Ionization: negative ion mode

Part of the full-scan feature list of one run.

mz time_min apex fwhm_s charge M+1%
406.273 17.60 3.9e1 5 - -
123.903 17.61 7.9e1 6 - -
214.834 17.61 6.3e1 5 - -
125.902 17.61 6.2e1 6 - -
465.342 17.61 5.9e1 3 - -
212.834 17.61 5.0e1 4 - -
225.794 17.61 3.4e1 5 - -
685.519 17.61 3.9e1 8 - -
114.936 17.62 8.0e1 6 - -
132.869 17.63 5.9e1 8 - -
405.268 17.65 1.6e2 26 - -
691.534 17.66 3.3e1 4 - -
806.628 17.66 3.1e1 12 - -
144.924 17.69 6.0e1 42 - -
697.484 17.70 3.6e2 5 1 44
199.849 17.72 5.1e1 3 - -
481.333 17.72 3.7e1 6 - -
613.436 17.72 3.3e1 7 - -
763.583 17.75 6.1e1 8 - -
805.619 17.75 4.8e1 19 - -
691.542 17.76 3.2e1 6 - -
199.853 17.77 5.6e1 11 - -
764.562 17.77 3.5e1 5 - -
117.924 17.78 5.7e1 13 - -
338.792 17.82 5.9e2 2 - -
114.939 17.82 2.6e2 2 - -
157.932 17.82 1.0e2 4 - -
465.780 17.82 9.9e1 3 - -
765.589 17.82 8.0e1 4 - -
180.862 17.83 5.3e2 2 - -
178.865 17.83 4.7e2 2 - -
182.860 17.83 4.0e2 2 - -
138.869 17.83 2.9e2 3 - -
172.830 17.83 4.4e2 5 - -
168.836 17.83 3.5e2 3 - -
422.766 17.83 7.6e1 3 - -
102.949 17.84 1.4e2 2 - -
174.831 17.84 1.3e2 4 - -
146.938 17.84 1.0e2 3 - -
100.934 17.84 6.3e1 4 - -
115.920 17.84 6.2e1 3 - -
172.833 17.85 2.1e2 5 - -
207.834 17.85 6.8e1 3 - -
125.873 17.86 2.1e2 6 - -
116.928 17.86 1.4e2 6 - -
198.811 17.87 6.4e1 3 - -
164.835 17.88 4.4e2 3 - -
158.847 17.88 1.1e2 2 - -
314.737 17.88 6.9e1 4 - -
161.847 17.88 6.1e1 5 - -
126.881 17.89 9.5e1 8 - -
141.869 17.89 9.4e1 4 - -
128.879 17.89 6.9e1 8 - -
129.871 17.89 3.5e1 4 - -
127.871 17.90 1.3e2 6 - -
287.802 17.91 6.3e1 7 - -
163.843 17.91 5.8e1 8 - -
170.874 17.91 4.4e1 7 - -
208.833 17.91 3.7e1 5 - -
136.872 17.92 3.7e1 5 - -
515.671 17.92 3.7e1 4 - -
289.796 17.93 3.5e1 6 - -
172.867 17.94 4.6e1 4 - -
252.829 17.94 4.4e1 5 - -
180.902 17.94 9.1e1 8 - -
136.909 17.94 7.2e1 10 - -
297.827 17.94 7.2e1 7 - -
103.922 17.94 3.5e1 9 - -
656.694 17.94 3.4e1 4 - -
469.778 17.95 6.7e1 15 - -
562.678 17.95 4.1e1 4 - -
138.906 17.95 3.5e1 5 - -
414.755 17.95 3.5e1 4 - -
334.794 17.96 5.2e1 11 - -
615.711 17.96 4.4e1 6 - -
182.897 17.96 3.2e1 10 - -
307.857 17.97 1.2e2 9 - -
352.848 17.97 6.8e1 4 - -
582.699 17.97 3.3e1 10 - -
146.938 17.98 1.3e2 15 - -
173.871 17.98 9.8e1 21 - -
336.862 17.98 3.9e1 4 - -
687.637 17.98 3.8e1 7 - -
568.695 17.98 3.8e1 5 - -
537.713 17.98 3.6e1 6 - -
102.949 17.99 1.6e2 19 - -
615.701 17.99 4.8e1 11 - -
654.632 17.99 3.7e1 6 - -
421.792 17.99 3.2e1 10 - -
217.861 17.99 8.5e1 7 - -
145.931 17.99 4.9e1 15 - -
759.569 17.99 4.2e1 8 - -
263.867 18.00 1.3e2 16 - -
262.857 18.00 1.0e2 9 - -
218.869 18.01 7.8e1 17 - -
525.711 18.01 5.0e1 10 - -
642.639 18.01 3.5e1 7 - -
570.711 18.02 8.1e1 11 - -
352.855 18.02 6.4e1 17 - -
190.928 18.03 1.6e2 14 - -
453.784 18.03 6.6e1 12 - -
424.784 18.03 4.5e1 10 - -
671.643 18.04 4.3e1 5 - -
408.784 18.04 3.8e1 7 - -
364.799 18.04 3.3e1 4 - -
420.780 18.05 4.3e1 5 - -
307.854 18.05 1.0e2 9 - -
217.862 18.05 9.0e1 11 - -
174.881 18.05 5.2e1 3 - -
496.710 18.05 4.6e1 12 - -
174.877 18.11 5.4e1 7 - -
217.859 18.12 7.3e1 6 - -
453.781 18.18 3.6e1 5 - -
137.009 18.29 5.5e1 40 - -
263.868 18.30 6.1e1 10 - -
263.864 18.31 4.5e1 9 - -
307.857 18.39 4.2e1 8 - -
173.873 18.54 3.1e1 14 - -
102.948 18.99 3.4e1 4 - -
102.949 19.09 4.0e1 16 - -
